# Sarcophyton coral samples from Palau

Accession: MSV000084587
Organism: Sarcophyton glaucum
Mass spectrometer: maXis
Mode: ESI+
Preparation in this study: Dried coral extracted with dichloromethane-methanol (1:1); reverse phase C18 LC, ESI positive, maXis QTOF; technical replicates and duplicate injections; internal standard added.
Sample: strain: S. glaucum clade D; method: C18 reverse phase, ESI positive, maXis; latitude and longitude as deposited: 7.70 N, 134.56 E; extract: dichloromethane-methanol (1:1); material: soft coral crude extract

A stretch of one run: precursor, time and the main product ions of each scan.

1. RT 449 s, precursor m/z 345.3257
69.031 (113), 71.048 (734), 75.006 (659), 85.066 (999), 93.020 (600), 95.053 (83), 97.067 (115), 105.038 (149), 119.057 (98), 131.056 (79), 157.074 (120), 159.092 (155), 199.127 (97), 343.174 (100)

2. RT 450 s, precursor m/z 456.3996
71.048 (10), 83.050 (12), 84.993 (737), 85.066 (17), 85.996 (43), 109.069 (12), 144.076 (125), 184.051 (10), 295.285 (31), 313.298 (17), 397.323 (156), 398.327 (48), 454.417 (11), 456.399 (999)

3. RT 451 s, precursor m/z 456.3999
83.051 (17), 84.993 (683), 85.067 (15), 85.996 (52), 109.068 (13), 119.054 (17), 144.075 (91), 145.077 (24), 184.052 (17), 295.285 (18), 397.325 (144), 398.328 (67), 453.323 (14), 456.399 (999)

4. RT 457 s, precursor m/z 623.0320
289.928 (54), 331.943 (86), 351.949 (61), 393.963 (185), 413.969 (118), 415.965 (111), 455.983 (146), 475.990 (177), 477.984 (333), 540.003 (840), 541.005 (97), 558.015 (271), 621.388 (65), 623.032 (999)

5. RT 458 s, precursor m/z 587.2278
455.218 (50), 482.206 (51), 483.213 (125), 484.218 (81), 485.223 (39), 500.218 (35), 511.210 (159), 512.211 (62), 513.223 (40), 527.203 (115), 528.208 (48), 543.235 (128), 544.238 (67), 587.228 (999)

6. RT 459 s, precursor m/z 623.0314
289.930 (53), 331.943 (83), 351.949 (64), 393.963 (159), 413.969 (118), 415.965 (110), 455.980 (145), 457.978 (44), 475.989 (165), 477.985 (302), 540.004 (791), 541.005 (82), 558.014 (270), 623.032 (999)

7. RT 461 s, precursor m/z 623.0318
289.929 (41), 331.942 (74), 351.950 (71), 393.962 (172), 413.970 (115), 415.965 (93), 455.981 (161), 457.980 (50), 475.988 (162), 477.985 (316), 540.003 (807), 541.005 (79), 558.014 (251), 623.032 (999)

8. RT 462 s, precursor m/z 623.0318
289.929 (37), 331.944 (80), 351.951 (60), 393.963 (146), 413.970 (99), 415.966 (79), 455.981 (122), 457.979 (40), 475.989 (136), 477.985 (264), 540.004 (685), 541.007 (83), 558.016 (229), 623.031 (999)

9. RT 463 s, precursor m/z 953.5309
184.049 (54), 337.164 (24), 338.167 (31), 339.180 (30), 518.487 (27), 637.391 (25), 639.404 (58), 651.296 (109), 652.302 (49), 657.403 (24), 705.350 (42), 950.600 (26), 951.567 (91), 953.531 (999)

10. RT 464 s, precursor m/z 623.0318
289.929 (46), 331.943 (107), 351.951 (66), 393.963 (165), 413.970 (98), 415.966 (104), 455.983 (160), 457.977 (48), 475.989 (182), 477.985 (287), 540.004 (843), 541.008 (103), 558.015 (252), 623.032 (999)

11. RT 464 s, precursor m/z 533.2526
463.242 (40), 471.245 (41), 481.258 (49), 487.241 (28), 500.213 (72), 501.223 (29), 505.253 (96), 506.261 (31), 515.240 (999), 516.244 (339), 517.250 (74), 518.231 (30), 531.361 (63), 533.251 (900)

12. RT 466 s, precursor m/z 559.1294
223.045 (32), 224.044 (17), 225.031 (21), 226.025 (20), 284.996 (14), 286.996 (27), 299.047 (18), 301.045 (36), 356.060 (14), 357.055 (53), 358.060 (18), 457.290 (31), 557.375 (16), 559.129 (999)

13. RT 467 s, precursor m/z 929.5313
149.069 (25), 184.051 (39), 313.261 (48), 331.214 (28), 333.229 (53), 451.261 (25), 566.552 (38), 567.556 (23), 653.315 (51), 654.317 (27), 679.329 (56), 926.561 (25), 927.548 (32), 929.531 (999)

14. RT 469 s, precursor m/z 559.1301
133.073 (48), 147.088 (43), 157.078 (42), 227.021 (50), 347.217 (54), 356.058 (60), 457.286 (284), 458.289 (76), 459.304 (73), 513.348 (38), 541.383 (69), 556.364 (58), 557.366 (111), 559.129 (999)

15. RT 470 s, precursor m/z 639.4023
186.042 (61), 262.238 (63), 323.184 (105), 324.194 (431), 325.202 (888), 326.204 (192), 338.173 (999), 339.181 (438), 340.186 (106), 355.177 (66), 500.482 (133), 518.491 (131), 637.394 (135), 639.402 (881)

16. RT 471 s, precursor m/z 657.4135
325.167 (197), 339.182 (578), 340.187 (314), 341.196 (503), 342.202 (135), 355.179 (421), 357.193 (285), 373.189 (135), 516.511 (148), 534.517 (146), 654.566 (313), 655.398 (682), 655.573 (189), 657.413 (999)

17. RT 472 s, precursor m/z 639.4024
262.236 (49), 323.185 (92), 324.194 (330), 325.200 (229), 326.205 (48), 337.166 (48), 338.175 (999), 339.181 (567), 340.186 (96), 357.193 (59), 500.479 (80), 518.489 (98), 637.393 (70), 639.402 (577)

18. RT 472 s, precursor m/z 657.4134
241.106 (112), 339.182 (619), 340.187 (296), 341.198 (455), 355.178 (377), 357.192 (220), 371.175 (188), 373.188 (114), 516.516 (137), 534.522 (167), 654.567 (447), 655.397 (625), 655.570 (222), 657.412 (999)

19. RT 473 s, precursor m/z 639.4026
186.042 (59), 262.238 (90), 324.194 (211), 325.202 (146), 338.174 (999), 339.180 (468), 340.188 (71), 341.199 (50), 355.178 (47), 357.195 (68), 500.477 (179), 518.490 (135), 637.390 (99), 639.403 (509)

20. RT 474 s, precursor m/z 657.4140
325.163 (133), 339.183 (644), 340.186 (190), 341.197 (509), 343.213 (138), 355.179 (489), 357.191 (361), 371.173 (136), 373.190 (222), 516.507 (177), 654.565 (426), 655.400 (999), 655.569 (265), 657.413 (970)

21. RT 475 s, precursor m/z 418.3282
69.033 (20), 81.034 (67), 95.052 (110), 96.057 (16), 97.069 (27), 106.985 (61), 109.069 (107), 123.087 (114), 124.013 (999), 125.014 (43), 126.012 (22), 151.120 (30), 179.122 (17), 277.271 (17)

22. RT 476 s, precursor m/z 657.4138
255.117 (154), 339.181 (512), 340.186 (205), 341.197 (295), 343.212 (157), 355.177 (550), 356.183 (174), 357.192 (318), 371.170 (157), 516.508 (170), 654.565 (497), 655.402 (999), 655.567 (237), 657.414 (947)

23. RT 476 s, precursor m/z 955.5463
347.087 (6), 517.273 (7), 679.332 (98), 680.335 (37), 681.338 (10), 793.494 (10), 794.493 (5), 955.546 (999)

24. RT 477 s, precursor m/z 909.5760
184.051 (62), 459.303 (74), 501.243 (21), 653.313 (44), 654.322 (32), 655.325 (50), 656.335 (31), 657.345 (29), 849.553 (26), 851.555 (33), 905.528 (524), 906.533 (999), 907.536 (413), 909.575 (284)

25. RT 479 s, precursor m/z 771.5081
135.088 (62), 161.107 (33), 175.125 (34), 184.051 (999), 185.053 (75), 187.125 (31), 201.142 (31), 307.215 (201), 308.215 (78), 333.231 (68), 359.249 (45), 609.451 (30), 768.594 (75), 769.600 (41)

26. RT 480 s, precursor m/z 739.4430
133.073 (21), 145.075 (15), 171.094 (16), 184.050 (451), 185.052 (31), 305.197 (66), 371.173 (19), 489.242 (151), 490.245 (32), 491.257 (121), 492.260 (55), 720.547 (17), 737.479 (38), 739.441 (999)

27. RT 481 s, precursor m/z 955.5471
307.213 (8), 347.085 (5), 653.315 (83), 654.320 (33), 655.319 (8), 679.327 (8), 705.344 (31), 706.352 (9), 793.493 (14), 794.496 (8), 955.546 (999)

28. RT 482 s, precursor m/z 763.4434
104.075 (21), 145.076 (22), 184.051 (595), 185.021 (24), 243.067 (21), 428.364 (64), 489.240 (177), 490.247 (42), 515.259 (181), 516.265 (61), 760.576 (41), 761.484 (206), 761.570 (27), 763.442 (999)

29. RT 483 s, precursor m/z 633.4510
107.053 (335), 119.055 (341), 131.056 (383), 145.074 (404), 147.091 (428), 159.091 (342), 161.107 (486), 171.092 (363), 187.125 (405), 201.143 (463), 267.196 (333), 331.215 (541), 359.248 (492), 633.452 (999)

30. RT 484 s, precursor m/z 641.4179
262.238 (80), 280.250 (75), 324.194 (122), 325.198 (57), 338.174 (184), 339.180 (87), 357.193 (109), 500.477 (116), 501.482 (49), 502.494 (90), 518.490 (148), 520.507 (81), 639.402 (208), 641.418 (999)

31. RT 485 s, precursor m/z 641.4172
262.236 (158), 264.255 (132), 338.175 (389), 339.180 (216), 355.180 (97), 357.193 (137), 500.478 (239), 501.482 (79), 502.496 (175), 518.489 (265), 520.505 (169), 638.400 (112), 639.402 (300), 641.418 (999)

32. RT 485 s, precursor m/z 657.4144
310.177 (198), 339.182 (517), 340.186 (163), 341.198 (469), 355.179 (432), 356.184 (173), 357.196 (188), 371.174 (335), 373.189 (222), 637.409 (164), 654.566 (633), 655.401 (883), 655.572 (359), 657.413 (999)

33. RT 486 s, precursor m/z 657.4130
310.178 (376), 338.173 (227), 339.183 (595), 340.187 (235), 341.199 (593), 355.177 (645), 356.179 (187), 357.194 (279), 371.173 (248), 373.190 (235), 654.566 (703), 655.398 (940), 655.572 (376), 657.413 (999)

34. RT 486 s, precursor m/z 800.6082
104.074 (214), 132.073 (95), 133.074 (14), 178.084 (18), 184.052 (193), 355.174 (11), 361.264 (29), 472.362 (11), 758.529 (36), 759.529 (12), 797.496 (20), 798.518 (20), 798.585 (18), 800.607 (999)

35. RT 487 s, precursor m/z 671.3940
262.236 (623), 325.128 (356), 339.182 (574), 341.197 (540), 355.179 (999), 357.190 (386), 371.173 (549), 528.511 (734), 529.515 (337), 546.521 (831), 547.525 (306), 669.377 (427), 669.417 (424), 671.395 (991)

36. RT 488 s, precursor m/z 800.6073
104.075 (186), 132.073 (116), 184.051 (244), 185.056 (21), 185.111 (11), 355.178 (14), 544.364 (18), 758.527 (34), 759.514 (12), 797.485 (14), 797.561 (13), 798.496 (12), 798.589 (14), 800.609 (999)

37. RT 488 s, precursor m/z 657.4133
337.164 (204), 338.175 (289), 339.181 (999), 340.183 (170), 341.197 (349), 355.178 (589), 357.195 (325), 371.174 (200), 373.190 (189), 516.513 (158), 654.567 (815), 655.402 (871), 655.572 (421), 657.412 (939)

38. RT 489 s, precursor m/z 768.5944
124.971 (21), 184.051 (999), 185.055 (60), 489.242 (40), 490.247 (14), 517.276 (28), 581.476 (17), 737.466 (12), 765.459 (273), 766.463 (141), 768.591 (64)

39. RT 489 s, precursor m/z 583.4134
119.056 (904), 131.057 (654), 133.073 (921), 145.074 (916), 147.091 (726), 157.076 (988), 159.091 (721), 161.106 (749), 171.092 (789), 173.109 (999), 175.124 (647), 185.110 (674), 209.111 (876), 333.230 (785)

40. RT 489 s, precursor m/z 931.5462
184.048 (10), 333.233 (9), 347.088 (6), 566.550 (22), 567.553 (7), 655.332 (58), 656.334 (17), 679.331 (51), 680.339 (18), 765.459 (7), 769.502 (9), 770.496 (9), 929.677 (8), 931.546 (999)

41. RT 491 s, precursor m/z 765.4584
184.051 (253), 185.054 (13), 243.066 (11), 305.201 (9), 333.234 (9), 428.365 (9), 489.242 (150), 490.245 (46), 491.249 (9), 517.275 (136), 518.277 (41), 519.278 (8), 763.496 (9), 765.458 (999)

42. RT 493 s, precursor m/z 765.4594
104.074 (25), 184.051 (999), 185.053 (44), 285.191 (14), 339.185 (15), 428.364 (19), 489.244 (57), 490.249 (13), 517.272 (43), 747.451 (20), 762.500 (19), 762.534 (18), 763.497 (61), 765.460 (329)

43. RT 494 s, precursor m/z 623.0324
289.930 (61), 331.942 (101), 351.950 (73), 393.962 (158), 413.970 (113), 415.967 (110), 455.981 (153), 457.977 (60), 475.990 (164), 477.984 (301), 540.003 (832), 541.006 (87), 558.014 (274), 623.032 (999)

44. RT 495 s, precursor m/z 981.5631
184.051 (8), 338.172 (8), 339.177 (7), 355.175 (9), 653.308 (10), 679.332 (62), 680.335 (28), 705.352 (20), 731.367 (11), 978.574 (8), 978.632 (9), 979.548 (14), 979.595 (15), 981.562 (999)

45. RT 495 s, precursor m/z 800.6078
104.075 (174), 131.057 (21), 132.074 (64), 133.075 (15), 159.090 (15), 178.085 (18), 184.051 (135), 267.193 (13), 307.214 (17), 333.231 (35), 361.266 (14), 678.454 (13), 798.577 (15), 800.607 (999)

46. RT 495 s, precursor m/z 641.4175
262.238 (192), 264.252 (118), 280.250 (125), 338.175 (155), 339.182 (180), 355.177 (154), 357.194 (195), 500.480 (313), 502.494 (187), 518.489 (294), 519.495 (96), 520.505 (193), 639.404 (224), 641.418 (999)

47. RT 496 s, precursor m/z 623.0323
289.929 (66), 331.943 (100), 351.950 (77), 393.963 (189), 413.969 (116), 415.964 (116), 455.981 (145), 457.977 (58), 475.989 (181), 477.985 (320), 540.004 (865), 541.008 (108), 558.015 (286), 623.032 (999)

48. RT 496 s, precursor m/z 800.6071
104.075 (200), 132.074 (74), 135.088 (19), 159.091 (24), 161.108 (18), 178.086 (22), 184.050 (144), 307.214 (64), 308.221 (22), 333.227 (23), 355.178 (20), 385.266 (28), 798.576 (20), 800.607 (999)

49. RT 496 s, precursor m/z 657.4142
84.992 (154), 339.182 (946), 339.242 (199), 340.187 (321), 341.197 (325), 355.177 (499), 356.182 (170), 357.194 (233), 371.176 (460), 373.189 (224), 654.569 (999), 655.408 (835), 655.569 (527), 657.414 (974)

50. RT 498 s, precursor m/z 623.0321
289.929 (52), 331.943 (70), 351.950 (64), 393.963 (158), 413.971 (82), 415.965 (123), 455.981 (131), 457.978 (45), 475.989 (182), 477.985 (296), 540.004 (830), 541.004 (97), 558.015 (250), 623.033 (999)

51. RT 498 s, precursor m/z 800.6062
86.061 (10), 104.075 (153), 105.078 (12), 132.074 (67), 178.085 (15), 184.051 (118), 307.215 (27), 355.177 (9), 472.359 (10), 544.368 (11), 638.426 (9), 741.461 (11), 798.580 (33), 800.608 (999)

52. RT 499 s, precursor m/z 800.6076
86.061 (12), 104.075 (176), 105.078 (10), 132.073 (82), 161.105 (10), 178.084 (13), 184.051 (112), 307.214 (17), 472.361 (15), 544.355 (11), 741.459 (35), 797.529 (10), 798.588 (34), 800.607 (999)

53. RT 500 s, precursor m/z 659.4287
310.178 (51), 339.181 (145), 340.188 (53), 341.197 (114), 343.177 (43), 355.178 (120), 356.184 (66), 357.192 (76), 371.174 (142), 372.177 (52), 373.191 (57), 656.415 (90), 657.416 (228), 659.429 (999)

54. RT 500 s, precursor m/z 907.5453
104.074 (32), 184.050 (75), 653.324 (49), 657.344 (62), 738.460 (71), 739.462 (46), 741.455 (92), 742.455 (49), 765.452 (75), 766.467 (40), 851.552 (34), 904.587 (62), 905.592 (63), 907.546 (999)

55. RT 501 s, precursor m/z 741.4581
104.074 (13), 133.073 (11), 135.089 (17), 161.105 (12), 184.050 (113), 215.160 (13), 307.214 (43), 308.214 (15), 491.258 (302), 492.260 (78), 493.263 (12), 555.491 (13), 738.553 (15), 741.457 (999)

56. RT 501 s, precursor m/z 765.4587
184.051 (371), 185.054 (17), 243.067 (19), 428.365 (14), 489.240 (11), 491.257 (143), 492.261 (33), 493.273 (12), 515.258 (148), 516.264 (50), 517.271 (20), 762.481 (11), 763.498 (44), 765.459 (999)

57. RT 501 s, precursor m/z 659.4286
339.182 (85), 340.187 (42), 341.195 (74), 343.210 (30), 355.178 (67), 356.182 (31), 357.195 (65), 371.174 (93), 373.190 (30), 516.511 (31), 638.409 (32), 656.419 (72), 657.413 (167), 659.429 (999)

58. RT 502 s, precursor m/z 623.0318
289.928 (41), 331.941 (88), 351.948 (77), 393.963 (170), 413.970 (118), 415.966 (117), 455.983 (141), 457.979 (54), 475.991 (161), 477.985 (340), 540.004 (846), 541.007 (99), 558.015 (283), 623.032 (999)

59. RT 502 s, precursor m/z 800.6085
86.060 (10), 104.075 (193), 132.073 (125), 178.084 (19), 184.051 (132), 185.054 (8), 307.214 (9), 355.178 (10), 472.361 (16), 544.363 (16), 741.459 (16), 797.506 (10), 798.575 (37), 800.607 (999)

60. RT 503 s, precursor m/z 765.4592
124.972 (28), 184.051 (999), 185.056 (27), 355.178 (25), 428.366 (44), 491.256 (44), 492.260 (19), 497.305 (31), 515.259 (49), 516.259 (25), 762.493 (63), 762.584 (22), 763.497 (116), 765.458 (301)

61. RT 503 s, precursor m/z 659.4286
339.182 (310), 340.186 (127), 341.197 (275), 343.178 (160), 355.177 (344), 356.181 (133), 357.193 (323), 371.174 (424), 373.188 (140), 516.511 (132), 534.520 (136), 656.409 (180), 657.413 (984), 659.427 (999)

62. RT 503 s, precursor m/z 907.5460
132.074 (16), 184.049 (17), 277.162 (17), 493.276 (16), 617.484 (20), 618.478 (18), 655.335 (70), 656.331 (33), 741.462 (25), 742.462 (18), 745.494 (27), 904.603 (24), 905.584 (16), 907.545 (999)

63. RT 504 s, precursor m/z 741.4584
184.051 (164), 185.053 (13), 305.200 (14), 309.227 (9), 313.265 (16), 355.181 (11), 489.240 (133), 490.245 (43), 491.256 (24), 493.273 (157), 494.276 (38), 555.491 (9), 738.530 (13), 741.458 (999)

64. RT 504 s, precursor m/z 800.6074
104.074 (155), 105.079 (13), 132.073 (58), 139.048 (6), 178.080 (13), 184.051 (82), 185.057 (7), 472.356 (14), 741.458 (21), 742.463 (13), 797.516 (7), 798.519 (9), 798.585 (16), 800.607 (999)

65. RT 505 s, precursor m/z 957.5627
184.054 (23), 353.166 (24), 355.178 (29), 518.493 (24), 643.432 (35), 644.447 (28), 645.444 (25), 655.328 (85), 656.342 (25), 705.351 (37), 791.473 (71), 955.561 (35), 955.612 (36), 957.563 (999)

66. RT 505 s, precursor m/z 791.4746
104.075 (21), 184.051 (86), 338.335 (13), 467.257 (11), 489.243 (231), 490.249 (66), 543.291 (115), 544.293 (26), 731.503 (22), 732.507 (11), 788.585 (27), 789.522 (23), 789.566 (25), 791.474 (999)

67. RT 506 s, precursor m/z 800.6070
104.074 (191), 105.078 (12), 132.073 (79), 133.074 (8), 178.085 (13), 184.051 (115), 185.055 (14), 357.191 (7), 544.361 (8), 797.510 (15), 798.491 (7), 798.536 (11), 798.579 (12), 800.607 (999)

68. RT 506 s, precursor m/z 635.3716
119.055 (39), 177.068 (34), 321.172 (95), 322.178 (30), 337.166 (999), 338.170 (294), 339.183 (58), 353.164 (39), 355.179 (73), 356.178 (33), 632.419 (43), 633.237 (38), 633.420 (62), 635.370 (64)

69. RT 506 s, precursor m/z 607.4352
84.993 (828), 121.071 (468), 133.072 (429), 147.090 (368), 149.107 (477), 173.108 (303), 185.110 (290), 201.144 (380), 285.205 (313), 297.190 (826), 355.179 (999), 605.391 (540), 605.437 (450), 607.433 (738)

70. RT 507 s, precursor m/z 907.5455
184.051 (12), 313.261 (14), 314.266 (6), 347.085 (6), 651.300 (34), 659.363 (76), 660.366 (29), 698.428 (9), 745.485 (13), 904.573 (6), 905.567 (9), 907.545 (999)

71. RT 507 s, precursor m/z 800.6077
104.075 (173), 105.077 (10), 132.074 (77), 133.076 (7), 178.084 (17), 184.051 (104), 185.056 (12), 355.179 (7), 779.511 (11), 780.521 (7), 781.501 (11), 797.518 (17), 798.534 (13), 800.607 (999)

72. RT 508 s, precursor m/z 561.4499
121.070 (83), 131.057 (87), 133.073 (211), 145.073 (74), 147.090 (188), 171.092 (107), 203.159 (76), 213.144 (268), 231.156 (292), 239.220 (62), 257.232 (65), 305.200 (196), 313.261 (999), 314.265 (225)

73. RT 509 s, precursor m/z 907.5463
313.263 (8), 314.265 (6), 497.301 (5), 651.300 (26), 652.304 (9), 659.362 (84), 660.367 (24), 661.368 (5), 745.492 (11), 746.490 (8), 767.472 (5), 905.579 (5), 907.545 (999)

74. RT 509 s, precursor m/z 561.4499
95.052 (72), 121.071 (56), 131.057 (81), 133.073 (176), 145.074 (74), 147.090 (221), 171.093 (68), 187.126 (54), 203.158 (75), 213.143 (251), 231.155 (263), 305.198 (205), 313.262 (999), 314.264 (207)

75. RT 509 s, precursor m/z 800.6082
104.075 (177), 105.077 (8), 132.074 (91), 178.085 (24), 184.051 (117), 210.069 (7), 307.215 (8), 472.360 (11), 544.359 (8), 598.394 (8), 797.511 (8), 798.534 (9), 798.585 (9), 800.608 (999)

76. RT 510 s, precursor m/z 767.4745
133.073 (9), 135.089 (10), 161.108 (15), 184.051 (131), 185.055 (10), 307.212 (9), 333.231 (21), 491.258 (167), 492.261 (51), 493.266 (9), 517.274 (112), 518.277 (30), 519.283 (10), 767.474 (999)

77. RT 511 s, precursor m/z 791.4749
104.074 (11), 184.049 (13), 243.067 (19), 333.229 (6), 515.258 (138), 516.263 (49), 517.274 (131), 518.278 (39), 519.281 (10), 772.580 (5), 788.580 (7), 789.524 (7), 789.573 (7), 791.475 (999)

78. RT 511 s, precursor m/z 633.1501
145.074 (40), 177.068 (93), 223.045 (45), 285.171 (42), 313.167 (40), 321.171 (260), 331.179 (52), 337.166 (68), 355.059 (55), 356.061 (42), 357.058 (126), 630.441 (40), 631.451 (47), 633.150 (999)

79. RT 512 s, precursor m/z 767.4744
119.055 (11), 133.073 (12), 135.088 (12), 161.107 (23), 184.051 (216), 307.216 (12), 331.214 (14), 333.231 (37), 491.257 (191), 492.262 (53), 493.265 (12), 517.274 (124), 518.277 (40), 767.475 (999)

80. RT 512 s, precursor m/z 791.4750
104.074 (17), 132.074 (10), 184.051 (23), 243.068 (22), 333.233 (8), 515.259 (163), 516.261 (49), 517.273 (154), 518.278 (50), 772.578 (11), 788.567 (15), 789.516 (12), 789.575 (9), 791.475 (999)

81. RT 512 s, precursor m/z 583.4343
95.051 (348), 119.056 (389), 121.072 (476), 133.073 (433), 135.087 (371), 145.074 (378), 147.090 (576), 149.106 (359), 159.092 (382), 161.106 (584), 259.191 (391), 307.213 (384), 333.232 (516), 583.434 (999)

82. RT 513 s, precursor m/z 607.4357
119.057 (300), 121.071 (360), 131.057 (368), 133.072 (421), 145.074 (396), 147.090 (402), 159.092 (369), 161.108 (621), 173.108 (331), 197.111 (306), 241.177 (343), 257.175 (348), 333.229 (768), 607.432 (999)

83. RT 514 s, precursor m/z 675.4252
161.069 (66), 163.049 (66), 175.086 (94), 232.125 (193), 327.181 (79), 343.176 (109), 355.178 (999), 356.182 (237), 371.173 (137), 449.260 (294), 450.267 (110), 657.414 (76), 673.432 (72), 675.424 (265)

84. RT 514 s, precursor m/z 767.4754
104.075 (24), 159.091 (17), 184.051 (999), 185.052 (38), 290.238 (18), 491.260 (119), 492.265 (45), 517.273 (75), 518.282 (35), 764.496 (19), 764.570 (31), 765.492 (37), 765.571 (21), 767.474 (767)

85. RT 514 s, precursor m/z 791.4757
104.075 (108), 132.072 (79), 184.050 (133), 313.167 (28), 515.260 (171), 516.262 (47), 517.273 (122), 731.505 (80), 772.576 (77), 773.583 (28), 788.582 (127), 789.521 (120), 789.573 (99), 791.476 (999)

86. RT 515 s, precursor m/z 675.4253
163.049 (89), 175.087 (103), 232.124 (225), 343.177 (121), 355.178 (999), 356.181 (256), 371.174 (166), 449.260 (294), 450.263 (77), 503.308 (77), 529.517 (80), 547.528 (81), 673.440 (128), 675.429 (283)

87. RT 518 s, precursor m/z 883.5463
104.075 (62), 184.051 (149), 321.303 (51), 420.338 (72), 482.361 (46), 515.238 (35), 631.324 (86), 632.339 (28), 701.616 (61), 702.618 (35), 721.489 (46), 880.581 (29), 881.575 (36), 883.545 (999)

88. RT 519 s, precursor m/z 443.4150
72.008 (37), 109.069 (50), 131.056 (47), 135.087 (42), 142.095 (999), 143.099 (57), 147.091 (74), 149.106 (49), 160.108 (582), 161.111 (122), 184.050 (41), 269.213 (56), 287.227 (41), 425.337 (39)

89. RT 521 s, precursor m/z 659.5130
179.080 (116), 262.237 (474), 296.246 (140), 339.182 (349), 355.178 (999), 356.183 (408), 357.193 (298), 371.174 (117), 516.476 (608), 517.477 (230), 534.486 (671), 535.488 (241), 656.570 (123), 657.416 (429)

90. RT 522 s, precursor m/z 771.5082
124.971 (39), 157.077 (36), 161.108 (66), 175.124 (40), 184.050 (999), 185.054 (57), 307.214 (77), 333.232 (137), 334.233 (41), 768.477 (264), 768.587 (67), 769.481 (120), 769.541 (37), 769.587 (52)

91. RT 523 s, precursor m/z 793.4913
184.051 (23), 307.214 (12), 331.214 (12), 491.259 (154), 492.260 (50), 493.261 (12), 517.274 (45), 518.273 (10), 543.291 (66), 544.294 (26), 772.579 (12), 790.586 (76), 791.591 (57), 793.490 (999)
